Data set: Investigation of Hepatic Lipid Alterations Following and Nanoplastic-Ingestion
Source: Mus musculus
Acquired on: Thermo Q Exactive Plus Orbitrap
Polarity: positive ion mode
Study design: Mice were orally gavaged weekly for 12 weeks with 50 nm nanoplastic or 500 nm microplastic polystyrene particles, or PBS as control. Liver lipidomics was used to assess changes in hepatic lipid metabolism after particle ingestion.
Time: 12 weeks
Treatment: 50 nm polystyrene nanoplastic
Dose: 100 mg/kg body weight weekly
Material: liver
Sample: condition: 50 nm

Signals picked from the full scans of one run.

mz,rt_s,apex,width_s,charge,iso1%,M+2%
413.378,662,2.8e4,5,-,-,-
394.213,662,2.1e4,2,-,-,-
412.305,662,2.0e4,7,-,-,-
416.300,662,1.8e4,2,-,-,-
421.352,662,1.7e4,2,-,-,-
382.280,662,1.2e4,8,-,-,-
395.227,662,1.0e4,3,-,-,-
402.191,662,3.2e4,2,-,-,-
384.347,662,2.7e4,3,-,-,-
413.308,662,2.2e4,9,-,-,-
418.048,662,2.1e4,4,-,-,-
410.374,662,2.0e4,4,-,-,-
427.150,662,1.8e4,3,-,-,-
409.294,662,1.6e4,5,-,-,-
391.151,662,1.4e4,9,-,-,-
385.120,662,1.0e4,5,-,-,-
412.269,662,9.5e3,4,-,-,-
392.228,663,4.1e4,3,-,-,-
397.398,663,4.0e4,7,-,-,-
405.300,663,2.8e4,4,-,-,-
391.320,663,2.1e4,2,-,-,-
423.250,663,1.9e4,3,-,-,-
409.258,663,1.8e4,9,-,-,-
417.261,663,5.6e4,6,-,-,-
386.277,663,3.1e4,4,-,-,-
430.316,663,2.9e4,11,-,-,-
420.251,663,2.4e4,2,-,-,-
409.331,663,2.3e4,4,-,-,-
424.777,663,2.2e4,4,-,-,-
387.289,663,1.3e4,6,-,-,-
397.271,663,1.1e4,6,-,-,-
429.190,663,9.6e3,7,-,-,-
417.189,663,9.3e3,5,-,-,-
407.388,663,9.3e3,2,-,-,-
409.147,664,3.1e4,2,-,-,-
420.269,664,2.8e4,9,-,-,-
399.738,664,1.3e4,6,-,-,-
417.336,664,1.3e4,9,-,-,-
382.221,664,1.0e4,6,-,-,-
380.228,664,1.0e4,5,-,-,-
397.367,664,9.9e3,6,-,-,-
417.033,664,8.2e3,5,-,-,-
422.221,664,4.5e4,5,-,-,-
424.254,664,2.6e4,6,-,-,-
406.259,664,2.1e4,6,-,-,-
405.373,664,1.3e4,5,-,-,-
381.339,664,1.2e4,9,-,-,-
419.256,664,1.0e4,4,-,-,-
419.388,664,1.0e4,6,-,-,-
396.274,664,9.2e3,3,-,-,-
410.254,664,8.8e3,5,-,-,-
422.347,665,2.8e4,3,-,-,-
383.123,665,2.6e4,4,-,-,-
383.146,665,2.1e4,7,-,-,-
417.271,665,1.9e4,4,-,-,-
399.142,665,1.1e4,8,-,-,-
410.202,665,1.0e4,4,-,-,-
395.146,665,1.9e4,6,-,-,-
411.346,665,1.9e4,6,-,-,-
391.173,665,1.9e4,3,-,-,-
411.215,665,1.3e4,4,-,-,-
381.189,665,1.1e4,5,-,-,-
420.222,665,1.1e4,6,-,-,-
421.222,665,9.5e3,5,-,-,-
410.213,665,7.3e3,6,-,-,-
408.171,666,3.4e4,4,-,-,-
423.199,666,3.0e4,5,-,-,-
416.036,666,2.7e4,5,-,-,-
385.207,666,2.0e4,10,-,-,-
418.228,666,1.5e4,5,-,-,-
424.270,666,1.1e4,6,-,-,-
420.238,666,1.1e4,4,-,-,-
385.200,666,9.9e3,6,-,-,-
402.107,666,8.1e3,4,-,-,-
403.256,666,2.8e4,4,-,-,-
390.321,666,2.8e4,5,-,-,-
405.259,666,2.6e4,2,-,-,-
397.243,666,1.7e4,9,-,-,-
428.144,666,1.7e4,4,-,-,-
425.253,667,3.6e4,11,-,-,-
427.223,667,2.3e4,9,-,-,-
391.232,667,2.3e4,7,-,-,-
410.399,667,1.1e4,5,-,-,-
407.224,667,1.1e4,7,-,-,-
422.231,667,9.7e3,4,-,-,-
412.767,667,8.9e3,3,-,-,-
409.271,667,3.5e4,7,-,-,-
398.203,667,3.3e4,6,-,-,-
412.451,667,2.4e4,3,-,-,-
385.331,667,2.1e4,3,-,-,-
409.234,667,1.0e4,5,-,-,-
422.267,667,8.6e3,5,-,-,-
407.125,668,2.4e4,2,-,-,-
419.276,668,2.3e4,4,-,-,-
389.194,668,1.6e4,3,-,-,-
382.295,668,8.5e3,3,-,-,-
389.215,668,8.4e3,2,-,-,-
411.036,668,8.1e3,5,-,-,-
380.316,668,7.0e3,5,-,-,-
388.218,669,3.7e4,7,-,-,-
405.173,669,8.8e3,5,-,-,-
425.286,669,3.2e4,3,-,-,-
406.243,669,2.4e4,4,-,-,-
386.217,669,2.1e4,2,-,-,-
382.262,669,2.0e4,2,-,-,-
410.267,669,1.1e4,4,-,-,-
412.415,670,3.6e4,6,-,-,-
415.324,670,3.3e4,2,-,-,-
388.305,670,2.8e4,7,-,-,-
394.207,671,1.7e4,10,-,-,-
390.321,671,3.7e4,3,-,-,-
